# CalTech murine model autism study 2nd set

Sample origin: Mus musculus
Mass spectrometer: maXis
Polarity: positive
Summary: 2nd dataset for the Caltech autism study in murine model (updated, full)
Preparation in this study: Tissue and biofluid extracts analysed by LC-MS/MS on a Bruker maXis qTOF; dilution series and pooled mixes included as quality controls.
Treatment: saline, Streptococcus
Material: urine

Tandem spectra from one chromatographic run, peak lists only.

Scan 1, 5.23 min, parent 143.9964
<peaks>
- 143.9967;11%
- 140.0322;10%
- 125.9907;9%
- 125.0988;9%
- 122.0169;28%
- 115.9526;6%
- 113.0211;8%
- 104.0078;19%
- 102.9715;5%
- 84.9591;6%
- 84.0257;7%
- 83.0217;100%
- 82.9449;10%
</peaks>

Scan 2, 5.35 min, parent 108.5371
<peaks>
- 99.0048;56%
- 96.0118;100%
- 87.0648;38%
- 87.0033;57%
</peaks>

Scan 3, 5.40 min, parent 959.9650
<peaks>
- 959.9639;100%
- 957.9978;11%
- 921.9983;10%
- 900.2668;7%
- 883.2633;8%
- 858.7003;8%
- 836.7147;10%
- 804.0835;9%
- 790.9279;7%
- 777.6838;9%
- 760.5369;6%
- 737.1272;8%
- 704.9156;6%
- 685.1438;6%
- 657.9830;8%
- 642.8163;12%
- 638.8602;9%
- 626.7259;8%
- 507.4911;7%
- 498.9932;9%
- 407.1763;8%
- 339.1602;12%
- 309.1975;9%
- 275.1118;10%
- 216.0940;8%
- 202.0903;7%
- 158.9640;7%
- 83.0194;7%
</peaks>

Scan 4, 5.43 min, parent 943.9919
<peaks>
- 943.9944;100%
- 941.6686;11%
- 941.3516;9%
- 941.0294;8%
- 836.6924;11%
- 807.2391;8%
- 773.9746;7%
- 743.8848;7%
- 743.7980;9%
- 712.8410;7%
- 706.7759;8%
- 668.5018;8%
- 666.8237;7%
- 631.8713;7%
- 626.8240;8%
- 532.8599;8%
- 526.2981;9%
- 514.9482;8%
- 467.7255;6%
- 454.2075;6%
- 359.1297;7%
- 336.1908;8%
- 313.0960;10%
- 229.1193;7%
- 223.0178;9%
- 181.0911;9%
- 174.9360;6%
- 158.9618;6%
</peaks>

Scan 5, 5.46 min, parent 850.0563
<peaks>
- 850.0557;41%
- 808.9812;13%
- 807.9993;100%
- 807.9003;6%
- 789.1532;8%
- 777.6601;6%
- 745.0156;6%
- 700.7720;6%
- 675.9838;7%
- 577.2098;8%
- 563.9768;7%
- 543.9626;6%
- 541.9662;6%
- 533.0543;5%
- 496.2840;6%
- 440.8213;7%
- 369.9841;6%
- 355.1706;6%
- 353.1782;6%
- 338.9368;6%
- 313.0443;9%
- 256.9745;8%
- 248.9210;7%
- 246.9255;6%
- 245.9354;7%
- 175.9883;5%
- 86.0888;7%
- 83.0244;6%
</peaks>

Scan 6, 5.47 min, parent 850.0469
<peaks>
- 811.0334;5%
- 808.9957;14%
- 808.0035;100%
- 804.8102;6%
- 760.5741;6%
- 675.9780;14%
- 655.9767;8%
- 654.3713;5%
- 646.8334;6%
- 633.3412;5%
- 611.8469;8%
- 560.9169;8%
- 555.8435;5%
- 498.0150;5%
- 478.9397;5%
- 473.9896;6%
- 443.0787;7%
- 436.9301;5%
- 431.9050;5%
- 406.9550;5%
- 360.0753;5%
- 301.2042;5%
- 279.9397;5%
- 267.9433;5%
- 267.9059;6%
- 235.9416;5%
- 180.9526;8%
- 175.9856;8%
</peaks>

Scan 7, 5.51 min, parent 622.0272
<peaks>
- 622.0241;100%
- 558.0123;8%
- 539.9215;6%
- 531.8997;5%
- 529.0960;8%
- 528.9550;5%
- 518.8221;6%
- 516.0355;6%
- 477.9919;8%
- 434.9008;6%
- 400.9494;5%
- 393.9705;9%
- 392.9780;6%
- 373.9611;6%
- 329.9487;5%
- 316.7098;10%
- 307.9112;9%
- 305.0241;5%
- 265.9467;6%
- 248.9758;5%
- 245.9263;6%
- 242.0535;6%
- 233.1432;6%
- 228.9207;5%
- 203.0414;6%
- 166.9103;6%
- 165.9428;5%
- 132.9924;6%
</peaks>

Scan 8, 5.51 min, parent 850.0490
<peaks>
- 850.0510;26%
- 808.9981;23%
- 808.0009;100%
- 705.8950;8%
- 680.5829;7%
- 675.9888;16%
- 619.0261;7%
- 583.9471;13%
- 583.7950;8%
- 563.9750;11%
- 543.9406;12%
- 526.9773;7%
- 490.2219;6%
- 472.7980;6%
- 471.9475;6%
- 468.9720;8%
- 453.2632;7%
- 451.9492;14%
- 449.2447;8%
- 446.9534;10%
- 399.0870;6%
- 376.8810;7%
- 374.9025;13%
- 256.9286;6%
- 248.9147;7%
- 245.9326;15%
- 212.9029;7%
- 189.9297;13%
</peaks>

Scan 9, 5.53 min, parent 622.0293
<peaks>
- 622.0281;100%
- 558.0135;6%
- 550.8339;5%
- 543.1504;6%
- 540.0048;4%
- 525.6180;5%
- 520.0063;9%
- 487.8982;5%
- 485.3694;5%
- 477.9976;4%
- 442.8130;5%
- 422.9537;4%
- 420.9819;5%
- 414.8510;6%
- 403.1458;6%
- 394.0364;10%
- 351.9653;5%
- 336.8698;7%
- 290.0070;5%
- 267.9372;11%
- 265.9438;4%
- 252.9167;4%
- 248.9484;5%
- 248.9159;7%
- 204.9762;8%
- 184.9413;5%
- 176.9779;5%
- 144.0880;5%
</peaks>

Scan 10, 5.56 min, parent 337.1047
<peaks>
- 337.1001;100%
- 335.1211;6%
- 326.9189;10%
- 320.9220;9%
- 319.7068;16%
- 274.9492;9%
- 258.9752;11%
- 240.9547;6%
- 235.0618;6%
- 195.0261;6%
- 179.8763;8%
- 161.0336;8%
- 158.9637;6%
- 151.0961;11%
- 136.9320;6%
- 136.9099;8%
- 82.9439;9%
</peaks>

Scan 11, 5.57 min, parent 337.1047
<peaks>
- 337.1040;100%
- 335.2089;13%
- 335.1383;11%
- 314.9199;7%
- 314.0934;10%
- 299.2153;7%
- 296.8976;8%
- 292.9632;5%
- 291.9713;6%
- 280.9401;7%
- 275.9519;8%
- 266.8451;7%
- 250.9382;7%
- 240.9729;7%
- 217.8354;16%
- 216.9670;10%
- 196.9325;8%
- 192.8509;6%
- 124.0420;9%
- 122.9841;8%
</peaks>

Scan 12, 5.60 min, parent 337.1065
<peaks>
- 337.1058;100%
- 335.2249;10%
- 335.1800;9%
- 331.1489;7%
- 326.3416;9%
- 319.2660;6%
- 314.9255;6%
- 304.9129;11%
- 277.1310;7%
- 270.9036;4%
- 231.0502;7%
- 158.9597;5%
- 82.0308;10%
</peaks>

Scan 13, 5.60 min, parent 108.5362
<peaks>
- 103.9993;53%
- 99.0115;100%
- 98.9952;100%
- 96.0094;76%
- 94.9989;74%
</peaks>

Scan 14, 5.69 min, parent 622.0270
<peaks>
- 622.0299;100%
- 558.9332;10%
- 550.4712;6%
- 542.0504;9%
- 539.9876;10%
- 484.7801;10%
- 482.1628;11%
- 479.9905;7%
- 455.9867;9%
- 446.8323;9%
- 426.7861;9%
- 391.9758;7%
- 374.9602;6%
- 344.8762;7%
- 337.1187;6%
- 296.0903;7%
- 288.9282;9%
- 282.9071;8%
- 274.9348;6%
- 269.9880;7%
- 269.9357;12%
- 247.9324;7%
- 245.9328;7%
- 226.8604;8%
- 168.0090;7%
- 163.0002;8%
- 147.0055;9%
- 80.9478;7%
</peaks>

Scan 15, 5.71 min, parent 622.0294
<peaks>
- 622.0278;100%
- 598.7550;11%
- 562.6777;7%
- 555.0872;8%
- 542.9716;8%
- 539.9985;12%
- 486.8869;8%
- 480.8535;10%
- 476.2366;7%
- 465.7877;7%
- 451.1655;8%
- 439.0168;7%
- 438.8949;8%
- 427.8837;9%
- 416.9555;7%
- 413.9615;7%
- 408.8422;7%
- 395.0734;9%
- 392.8631;7%
- 375.9708;8%
- 374.8404;9%
- 370.8752;8%
- 337.1057;20%
- 336.8744;7%
- 328.8611;8%
- 229.9194;8%
- 228.9804;8%
- 134.9996;13%
</peaks>

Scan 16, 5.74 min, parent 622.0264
<peaks>
- 622.0256;100%
- 620.0851;5%
- 604.0385;8%
- 539.9853;5%
- 521.9158;6%
- 518.9919;7%
- 514.7095;6%
- 510.8416;6%
- 484.9642;7%
- 479.9929;6%
- 441.9117;6%
- 402.0705;5%
- 400.8732;7%
- 393.9685;10%
- 393.1582;6%
- 380.9301;7%
- 356.8774;6%
- 352.9439;6%
- 337.1123;5%
- 332.9337;5%
- 330.0246;6%
- 300.9407;6%
- 283.8183;7%
- 279.3513;6%
- 269.9409;6%
- 246.9834;5%
- 185.9476;7%
- 132.9838;5%
</peaks>

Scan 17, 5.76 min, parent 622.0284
<peaks>
- 622.0287;100%
- 576.8786;5%
- 568.7720;6%
- 557.0306;6%
- 555.4280;7%
- 539.9882;7%
- 538.7322;6%
- 528.8484;6%
- 510.7339;5%
- 496.0219;10%
- 495.1123;13%
- 487.8833;13%
- 455.9836;6%
- 433.9854;6%
- 423.8931;8%
- 422.8900;6%
- 411.0091;7%
- 393.9792;11%
- 349.1771;8%
- 331.9562;6%
- 316.8754;5%
- 269.9413;10%
- 248.9350;6%
- 194.9953;6%
- 186.9710;8%
- 175.0316;5%
- 143.0430;7%
- 125.9946;6%
</peaks>

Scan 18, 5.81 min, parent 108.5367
<peaks>
- 106.5167;8%
- 99.5125;9%
- 98.5124;100%
- 96.5070;7%
- 96.0125;17%
- 89.5084;7%
- 87.0040;23%
- 86.5169;3%
</peaks>

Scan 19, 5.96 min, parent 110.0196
<peaks>
- 107.0264;43%
- 105.0119;66%
- 99.0830;20%
- 99.0152;31%
- 98.0131;83%
- 97.9516;32%
- 96.0106;100%
- 91.0183;29%
- 87.0030;48%
</peaks>

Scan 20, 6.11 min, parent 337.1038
<peaks>
- 337.1052;100%
- 335.2227;49%
- 319.2878;6%
- 319.2249;6%
- 309.9034;8%
- 308.9444;5%
- 301.1126;4%
- 296.0063;6%
- 284.9855;18%
- 277.2224;10%
- 276.8308;7%
- 273.1468;9%
- 264.9761;6%
- 210.8882;8%
- 199.0320;7%
- 159.1200;8%
- 148.8728;5%
- 135.0042;7%
- 86.0932;10%
- 80.9476;20%
</peaks>

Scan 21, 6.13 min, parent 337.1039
<peaks>
- 337.1081;100%
- 335.2215;63%
- 335.1172;7%
- 334.9705;4%
- 333.1480;5%
- 333.0461;4%
- 332.9425;11%
- 328.9132;9%
- 328.0326;10%
- 320.9035;5%
- 294.9294;6%
- 294.0284;6%
- 292.8654;6%
- 282.9981;9%
- 275.1615;7%
- 274.9709;5%
- 270.1445;6%
- 267.1697;6%
- 251.0393;6%
- 248.9230;9%
- 224.9367;4%
- 222.9725;5%
- 222.9397;8%
- 217.0069;7%
- 170.9290;6%
- 164.9341;6%
- 116.9938;5%
- 107.9670;5%
</peaks>

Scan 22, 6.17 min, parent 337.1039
<peaks>
- 337.1085;100%
- 335.2203;45%
- 335.1220;19%
- 330.9225;7%
- 328.0876;10%
- 324.8848;13%
- 312.9327;11%
- 310.9178;7%
- 308.9032;8%
- 274.8999;6%
- 270.9769;5%
- 258.9737;9%
- 250.9392;15%
- 192.9991;9%
- 190.9907;9%
- 190.0537;7%
- 160.9596;12%
- 156.0318;7%
- 134.9993;7%
- 80.9471;8%
</peaks>

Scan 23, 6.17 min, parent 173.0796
<peaks>
- 173.0776;40%
- 168.9539;8%
- 161.0252;9%
- 150.0156;100%
- 149.9337;8%
- 148.9773;9%
- 132.0034;17%
- 127.0008;14%
- 122.0219;7%
- 112.9570;8%
- 104.0095;14%
- 84.9589;8%
</peaks>

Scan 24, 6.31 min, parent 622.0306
<peaks>
- 622.0214;100%
- 619.3536;6%
- 605.3965;6%
- 583.0513;5%
- 568.2023;6%
- 560.9819;6%
- 550.7449;5%
- 540.0179;9%
- 527.0571;6%
- 519.7830;5%
- 518.9797;5%
- 514.9290;6%
- 502.2319;6%
- 474.9998;5%
- 459.9528;6%
- 413.9802;8%
- 393.9645;9%
- 378.9910;9%
- 367.2601;8%
- 354.8505;8%
- 351.9601;10%
- 350.8909;5%
- 337.1060;6%
- 329.9523;5%
- 295.9536;9%
- 245.9288;5%
- 179.1165;5%
- 144.0017;5%
</peaks>

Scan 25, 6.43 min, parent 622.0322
<peaks>
- 622.0269;100%
- 619.2751;8%
- 586.2939;10%
- 574.8976;9%
- 562.8181;13%
- 528.9017;8%
- 512.8512;12%
- 504.8422;9%
- 494.9114;9%
- 482.8875;9%
- 477.0023;10%
- 469.8826;8%
- 466.8361;8%
- 458.9908;8%
- 440.9212;8%
- 393.9559;11%
- 392.0792;8%
- 390.8633;10%
- 355.9258;9%
- 351.9510;16%
- 333.8792;9%
- 267.9330;8%
- 265.9462;9%
- 256.9603;9%
- 245.9364;14%
- 243.9515;12%
- 123.9985;11%
- 105.8962;11%
</peaks>

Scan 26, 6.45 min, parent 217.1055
<peaks>
- 217.1048;100%
- 213.1175;16%
- 206.9279;6%
- 196.0240;10%
- 175.0247;5%
- 131.9896;10%
</peaks>

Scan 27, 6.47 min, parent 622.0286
<peaks>
- 622.0275;100%
- 580.7197;10%
- 577.9790;8%
- 571.9232;9%
- 562.8845;7%
- 559.0487;8%
- 540.9239;7%
- 533.0193;8%
- 520.8897;10%
- 516.2749;11%
- 515.2207;8%
- 511.9282;7%
- 495.9956;9%
- 492.8350;9%
- 452.7580;7%
- 380.8293;8%
- 351.9397;7%
- 342.9132;8%
- 332.9443;7%
- 331.0136;9%
- 328.8227;8%
- 311.9505;7%
- 287.9846;9%
- 266.9305;8%
- 245.9363;10%
- 228.9529;9%
- 204.9694;7%
- 158.9636;12%
</peaks>

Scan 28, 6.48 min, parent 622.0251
<peaks>
- 622.0247;100%
- 576.8275;9%
- 566.2787;10%
- 558.0206;6%
- 539.9992;9%
- 509.3661;6%
- 473.9001;6%
- 463.9440;6%
- 450.8485;9%
- 401.0508;8%
- 390.9135;12%
- 377.9702;9%
- 371.9743;7%
- 352.9424;6%
- 342.0169;7%
- 331.9612;10%
- 309.9638;8%
- 307.9556;7%
- 296.9395;6%
- 293.9216;7%
- 272.9743;9%
- 265.0079;7%
- 253.0369;6%
- 248.8876;6%
- 245.9444;10%
- 225.9289;6%
- 191.9575;6%
- 135.0037;9%
</peaks>

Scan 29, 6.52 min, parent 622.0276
<peaks>
- 622.0295;100%
- 603.1234;9%
- 581.0315;8%
- 578.8117;8%
- 551.0129;6%
- 541.0273;11%
- 540.0151;6%
- 539.8789;6%
- 518.8438;6%
- 515.0053;8%
- 512.8854;6%
- 510.7631;6%
- 468.8834;6%
- 451.4967;7%
- 413.9793;9%
- 401.0864;6%
- 392.8412;8%
- 370.7438;6%
- 366.7864;6%
- 355.3319;9%
- 346.8729;7%
- 308.9460;6%
- 285.9515;10%
- 248.9113;5%
- 242.9036;5%
- 191.9587;14%
- 139.0573;9%
- 115.9860;6%
</peaks>

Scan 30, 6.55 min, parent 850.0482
<peaks>
- 850.0458;55%
- 809.0091;39%
- 808.0011;100%
- 807.8903;20%
- 787.6729;11%
- 768.9567;9%
- 742.1310;13%
- 735.0761;9%
- 676.9753;9%
- 674.8357;8%
- 657.1291;9%
- 635.9665;9%
- 592.6866;11%
- 581.9745;9%
- 538.8934;8%
- 523.9524;10%
- 438.8842;9%
- 412.9772;10%
- 411.9416;8%
- 397.8943;12%
- 384.2215;11%
- 308.1661;9%
- 280.1650;9%
- 267.9079;9%
- 221.9553;14%
- 175.9884;20%
- 155.0017;10%
- 86.0876;8%
</peaks>

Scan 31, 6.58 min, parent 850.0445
<peaks>
- 840.4136;6%
- 809.9976;6%
- 809.6493;8%
- 809.0229;20%
- 808.0095;100%
- 744.7629;7%
- 734.8672;7%
- 703.7186;6%
- 700.7136;6%
- 688.8947;6%
- 675.9767;7%
- 673.1930;8%
- 608.7192;5%
- 600.8379;6%
- 563.9585;12%
- 456.0008;5%
- 444.8934;7%
- 391.2103;9%
- 374.1289;8%
- 368.9836;5%
- 342.9749;6%
- 267.9095;6%
- 250.8792;6%
- 227.9274;6%
- 211.7860;5%
- 209.0773;7%
- 181.9501;6%
- 121.0868;7%
</peaks>

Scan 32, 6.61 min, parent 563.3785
<peaks>
- 563.3788;100%
- 561.3447;6%
- 540.9208;4%
- 521.8309;5%
- 514.9858;4%
- 505.2938;5%
- 501.1780;7%
- 501.1224;4%
- 498.9789;5%
- 493.9884;5%
- 457.8697;6%
- 451.4953;12%
- 443.9842;4%
- 441.0282;9%
- 421.8745;5%
- 409.8962;5%
- 387.2864;4%
- 375.9036;4%
- 362.9494;5%
- 343.1844;4%
- 334.9689;8%
- 287.9471;5%
- 191.0378;5%
- 188.9495;5%
- 180.9691;5%
- 164.9191;4%
- 138.0509;6%
- 132.9863;5%
</peaks>

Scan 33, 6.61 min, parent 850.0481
<peaks>
- 850.0560;38%
- 846.2964;11%
- 808.9966;29%
- 808.9357;10%
- 808.0004;100%
- 781.7726;7%
- 752.9657;8%
- 742.7352;9%
- 733.8139;9%
- 676.9420;9%
- 675.9759;19%
- 674.3611;7%
- 642.9077;10%
- 632.8831;7%
- 622.3627;9%
- 583.9915;9%
- 556.8215;9%
- 523.9385;7%
- 451.9510;20%
- 446.8273;7%
- 358.9461;7%
- 299.9240;7%
- 271.9389;7%
- 265.9838;10%
- 243.8378;7%
- 241.9566;13%
- 226.9228;10%
- 129.1074;9%
</peaks>

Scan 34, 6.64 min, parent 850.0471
<peaks>
- 850.0508;36%
- 809.0019;12%
- 808.0081;100%
- 807.7133;10%
- 806.9628;10%
- 806.5826;7%
- 772.7278;7%
- 716.8329;7%
- 706.8833;6%
- 675.9669;8%
- 655.9752;6%
- 602.8615;6%
- 518.4141;6%
- 422.7967;6%
- 349.7485;7%
- 332.9514;6%
- 328.9551;8%
- 276.9635;6%
- 272.9059;6%
- 259.0930;6%
- 236.9621;6%
- 193.1028;6%
- 175.0291;6%
- 168.0762;6%
- 155.0882;6%
- 135.0059;7%
- 82.9439;6%
- 80.9487;7%
</peaks>

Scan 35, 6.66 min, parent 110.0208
<peaks>
- 110.0206;24%
- 106.0148;30%
- 99.9480;24%
- 99.0151;57%
- 98.0164;33%
- 96.0139;44%
- 87.0051;100%
</peaks>

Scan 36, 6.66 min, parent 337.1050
<peaks>
- 337.1055;100%
- 335.2190;22%
- 334.9052;3%
- 314.2337;9%
- 302.9321;5%
- 298.0392;5%
- 295.0192;7%
- 293.9385;5%
- 293.0177;4%
- 289.0001;6%
- 276.1085;4%
- 251.8922;4%
- 242.9067;6%
- 222.8823;4%
- 221.0357;3%
- 214.8706;6%
- 192.9216;3%
- 169.0818;5%
- 169.0429;4%
- 164.0473;6%
- 163.0073;3%
- 139.9732;4%
- 115.9781;5%
</peaks>

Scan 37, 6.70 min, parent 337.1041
<peaks>
- 337.1064;100%
- 335.2208;16%
- 335.1480;9%
- 335.1190;10%
- 319.2501;7%
- 297.0758;8%
- 296.9016;6%
- 294.9454;7%
- 289.1317;5%
- 277.9770;13%
- 270.9713;5%
- 257.9870;11%
- 253.1039;12%
- 250.9331;7%
- 246.9813;10%
- 239.1454;7%
- 207.1394;6%
- 164.1033;10%
- 141.0681;7%
- 131.9193;10%
</peaks>

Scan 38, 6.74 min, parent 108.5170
<peaks>
- 105.0139;13%
- 99.9474;10%
- 96.0108;20%
- 87.0047;100%
- 86.0044;16%
</peaks>

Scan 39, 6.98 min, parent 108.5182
<peaks>
- 105.0138;47%
- 97.0115;41%
- 96.0054;100%
- 90.9035;26%
- 87.0040;38%
- 77.9964;29%
</peaks>

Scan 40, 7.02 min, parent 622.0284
<peaks>
- 622.0302;100%
- 575.9965;5%
- 575.8859;8%
- 518.8991;5%
- 515.1182;6%
- 492.9414;9%
- 455.4823;7%
- 438.7969;7%
- 435.9939;5%
- 413.9747;7%
- 382.3357;6%
- 376.9904;6%
- 371.9732;8%
- 351.8863;5%
- 331.9569;13%
- 331.2130;5%
- 309.9513;6%
- 288.9604;7%
- 287.9507;7%
- 268.9015;9%
- 253.2594;8%
- 246.9290;9%
- 227.2668;8%
- 208.9623;7%
- 201.0366;6%
- 185.9467;7%
- 175.0344;6%
- 135.0046;6%
</peaks>

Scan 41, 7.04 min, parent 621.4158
<peaks>
- 621.4206;100%
- 619.0714;4%
- 602.0006;3%
- 548.7855;4%
- 542.8913;3%
- 518.7780;4%
- 515.7899;4%
- 487.0289;4%
- 475.9998;5%
- 469.3491;4%
- 448.9501;5%
- 413.9825;5%
- 411.9808;4%
- 393.9704;5%
- 363.9662;4%
- 349.9439;3%
- 337.1049;4%
- 336.9477;4%
- 331.9477;3%
- 292.9536;5%
- 286.6891;6%
- 267.9518;5%
- 247.9357;6%
- 220.9332;4%
- 200.0768;4%
- 177.0506;4%
- 152.8903;5%
- 108.0884;4%
</peaks>

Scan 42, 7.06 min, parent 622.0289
<peaks>
- 622.0292;100%
- 618.2305;4%
- 610.4902;4%
- 604.0337;6%
- 601.4514;4%
- 562.7685;4%
- 548.7538;4%
- 518.8926;4%
- 510.0329;4%
- 504.7854;5%
- 477.9938;8%
- 476.0084;10%
- 462.8403;4%
- 462.5517;4%
- 457.9387;4%
- 426.9477;4%
- 416.9731;4%
- 414.9696;5%
- 376.9154;4%
- 352.0282;6%
- 351.9656;4%
- 346.9268;6%
- 339.2572;4%
- 290.9306;4%
- 274.9236;5%
- 235.0083;7%
- 229.9215;4%
- 158.9618;5%
</peaks>

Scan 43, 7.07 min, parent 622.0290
<peaks>
- 622.0261;100%
- 613.5103;8%
- 560.8779;14%
- 558.0113;13%
- 529.7722;8%
- 529.0463;8%
- 520.8347;12%
- 510.8330;9%
- 502.8665;8%
- 477.9771;12%
- 476.8923;15%
- 454.8300;10%
- 415.9608;8%
- 404.9191;8%
- 373.9675;13%
- 333.0905;7%
- 320.8993;12%
- 310.0058;10%
- 265.0258;8%
- 259.9754;7%
- 255.9348;9%
- 248.9138;9%
- 247.9429;8%
- 236.9698;12%
- 212.1061;10%
- 186.9607;9%
- 185.1494;8%
- 159.0233;9%
</peaks>

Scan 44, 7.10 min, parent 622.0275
<peaks>
- 622.0330;100%
- 619.2873;7%
- 579.0457;9%
- 576.8241;9%
- 564.7976;8%
- 560.8502;9%
- 558.0009;9%
- 539.9692;8%
- 505.0429;7%
- 503.8746;9%
- 499.0676;7%
- 495.1713;7%
- 485.5145;9%
- 470.8252;7%
- 468.4102;7%
- 456.6761;8%
- 454.7312;10%
- 430.9479;14%
- 423.9319;11%
- 352.9396;8%
- 331.9450;8%
- 266.8657;8%
- 265.8777;8%
- 230.0200;7%
- 226.9419;8%
- 216.9803;8%
- 196.9684;7%
- 143.0564;17%
</peaks>

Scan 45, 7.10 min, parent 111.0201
<peaks>
- 109.0135;23%
- 107.0118;47%
- 106.0137;100%
- 101.0144;53%
- 99.0139;49%
- 96.0109;64%
- 87.0040;55%
</peaks>

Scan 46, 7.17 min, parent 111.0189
<peaks>
- 109.0081;56%
- 106.0138;25%
- 105.0124;26%
- 99.0144;100%
- 97.0088;52%
- 96.0090;22%
- 89.0033;20%
- 87.0048;99%
</peaks>

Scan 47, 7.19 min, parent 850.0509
<peaks>
- 850.0478;71%
- 811.9536;8%
- 810.0203;15%
- 809.8470;8%
- 809.0270;17%
- 808.9868;10%
- 808.8372;8%
- 807.9947;100%
- 788.9256;9%
- 759.0009;9%
- 675.9753;11%
- 675.9320;9%
- 642.9904;7%
- 563.9723;15%
- 538.8029;9%
- 523.9528;8%
- 520.8668;9%
- 431.9483;13%
- 389.0050;11%
- 299.1802;7%
- 290.9057;7%
- 260.7979;9%
- 245.9198;8%
- 244.0049;9%
- 220.9369;8%
- 195.0033;8%
- 158.9643;10%
- 143.0551;10%
</peaks>

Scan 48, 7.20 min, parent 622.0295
<peaks>
- 622.0317;100%
- 620.4131;12%
- 619.4001;27%
- 578.1055;7%
- 540.0056;11%
- 477.9944;8%
- 475.9896;7%
- 449.9805;5%
- 437.1873;7%
- 419.8047;7%
- 417.1736;7%
- 415.9734;7%
- 406.0823;5%
- 402.9160;8%
- 400.7978;6%
- 397.7562;6%
- 375.9607;5%
- 351.0973;5%
- 331.9544;5%
- 315.0042;6%
- 297.1666;5%
- 287.9480;7%
- 283.9696;5%
- 231.9281;5%
- 188.0058;5%
- 184.0640;6%
- 168.0074;7%
- 163.0092;7%
</peaks>

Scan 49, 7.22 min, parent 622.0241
<peaks>
- 622.0291;100%
- 620.4203;16%
- 619.4146;42%
- 582.6989;8%
- 568.9489;8%
- 540.0152;27%
- 530.7702;7%
- 520.8509;9%
- 520.7454;6%
- 502.4982;7%
- 495.1552;6%
- 488.3293;7%
- 471.8235;7%
- 456.8849;9%
- 453.1386;7%
- 437.1951;9%
- 411.8253;7%
- 397.2552;7%
- 393.9819;6%
- 371.9729;10%
- 352.9520;8%
- 351.9560;7%
- 331.9526;9%
- 330.9579;9%
- 329.9672;7%
- 319.8580;7%
- 314.9396;9%
- 141.1293;10%
</peaks>

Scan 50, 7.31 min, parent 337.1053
<peaks>
- 337.1042;100%
- 335.2125;18%
- 308.8788;6%
- 304.0095;12%
- 295.2081;12%
- 281.8800;8%
- 280.9464;10%
- 280.1292;13%
- 277.1896;21%
- 276.8745;17%
- 270.8720;13%
- 256.0529;7%
- 250.9265;5%
- 232.9329;9%
- 222.9456;7%
- 181.0888;13%
- 179.1056;10%
- 162.9932;8%
- 160.0084;11%
- 151.1978;8%
- 107.0483;11%
- 102.9779;8%
</peaks>

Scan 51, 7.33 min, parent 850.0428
<peaks>
- 850.0342;29%
- 829.1177;15%
- 822.0268;12%
- 814.4107;12%
- 808.9877;33%
- 808.0000;100%
- 807.9293;20%
- 804.7787;14%
- 800.7046;10%
- 788.8349;9%
- 732.9038;12%
- 676.9991;9%
- 655.9656;11%
- 604.7847;10%
- 511.8538;9%
- 451.9523;12%
- 437.1848;15%
- 336.9064;9%
- 319.9266;12%
- 291.1464;10%
- 281.0034;10%
- 254.9488;9%
- 247.0132;12%
- 221.1595;14%
- 176.9353;12%
- 175.9801;11%
- 173.9696;9%
- 131.0828;11%
</peaks>
